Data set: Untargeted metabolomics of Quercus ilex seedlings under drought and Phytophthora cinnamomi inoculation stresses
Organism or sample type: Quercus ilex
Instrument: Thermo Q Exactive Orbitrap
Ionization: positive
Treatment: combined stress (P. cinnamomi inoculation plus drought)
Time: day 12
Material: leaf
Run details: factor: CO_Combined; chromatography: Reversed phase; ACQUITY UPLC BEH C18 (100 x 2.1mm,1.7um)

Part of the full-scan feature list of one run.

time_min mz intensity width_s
7.18 345.2993 1.8e6 3
7.19 383.2761 9.1e6 4
7.19 464.2482 5.6e6 3
7.19 307.2626 2.0e6 10
7.20 311.1484 6.5e6 5
7.20 447.2216 5.2e6 4
7.20 243.0879 2.4e6 3
7.20 621.2872 3.6e6 3
7.21 267.0984 1.5e6 3
7.22 529.2610 3.6e6 3
7.22 491.2264 1.4e6 3
7.22 531.2190 8.5e6 3
7.22 543.2401 7.8e6 3
7.22 545.3284 6.2e6 5
7.22 526.2636 2.9e6 3
7.22 513.2298 2.3e6 3
7.22 133.0488 2.2e6 2
7.22 559.2716 1.6e6 3
7.23 129.0543 2.4e6 12
7.23 508.2741 1.8e6 3
7.23 525.3623 1.7e6 8
7.23 551.2454 1.6e6 4
7.23 947.4074 6.2e6 3
7.23 533.1893 5.3e6 4
7.23 485.1618 1.4e6 3
7.24 295.1019 1.2e7 4
7.24 475.2003 5.2e6 3
7.24 115.0387 5.0e6 3
7.24 463.2164 4.3e6 3
7.24 133.0491 3.7e6 3
7.24 933.4282 3.7e6 3
7.24 283.1535 3.5e6 3
7.24 265.0913 3.3e6 3
7.24 919.4492 3.2e6 3
7.24 482.1900 3.2e6 3
7.24 547.1687 2.8e6 4
7.24 468.2106 2.7e6 3
7.24 331.1744 2.4e6 3
7.24 502.1483 2.4e6 4
7.24 548.3476 2.4e6 7
7.24 313.1639 2.2e6 3
7.24 201.1481 2.1e6 4
7.24 265.1040 1.8e6 3
7.24 312.1283 1.4e6 3
7.25 183.1376 7.2e6 3
7.25 317.1953 4.7e6 4
7.25 97.0282 3.5e6 4
7.25 85.0282 2.7e6 4
7.25 449.2375 2.4e6 4
7.25 637.2817 2.1e6 3
7.25 223.1299 6.7e6 3
7.25 244.0957 2.8e6 5
7.25 165.1270 2.4e6 4
7.25 259.0807 2.2e6 3
7.26 221.1531 8.5e6 3
7.26 399.2708 4.8e6 3
7.26 81.0696 3.0e6 4
7.26 243.1351 2.5e6 3
7.27 193.1195 9.6e6 3
7.27 547.3442 8.1e6 7
7.27 235.1324 6.0e6 3
7.27 279.1561 4.4e6 3
7.27 337.1582 1.8e6 3
7.27 237.1844 1.5e6 3
7.27 113.0594 1.5e6 6
7.27 555.2768 1.4e6 12
7.27 271.1534 9.9e6 3
7.27 151.1114 9.1e6 4
7.27 127.1114 8.6e6 3
7.27 107.0853 6.5e6 3
7.27 395.2396 3.1e6 3
7.27 288.1800 2.9e6 3
7.27 133.1009 2.4e6 6
7.27 325.2731 2.2e6 5
7.27 641.3133 2.1e6 4
7.27 217.1219 2.0e6 3
7.27 351.1407 1.5e6 3
7.27 203.1791 1.4e6 15
7.28 271.0848 9.6e6 3
7.28 235.0936 7.6e6 3
7.28 361.2941 2.3e6 4
7.28 135.0801 2.1e6 4
7.28 525.2297 1.8e6 3
7.28 286.0493 1.5e6 3
7.28 255.1071 1.4e6 3
7.28 163.0750 3.8e6 3
7.28 231.0962 2.2e6 3
7.28 221.1142 2.1e6 3
7.28 605.2557 1.9e6 3
7.28 423.2345 1.8e6 3
7.28 213.1118 1.4e6 3
7.29 575.2453 4.7e6 3
7.29 181.1219 3.3e6 3
7.29 343.2836 2.4e6 4
7.29 575.2813 2.1e6 7
7.29 553.2619 1.8e6 6
7.29 570.2897 1.6e6 3
7.29 389.1800 1.4e6 3
7.29 543.2401 7.1e6 3
7.29 515.2242 6.6e6 3
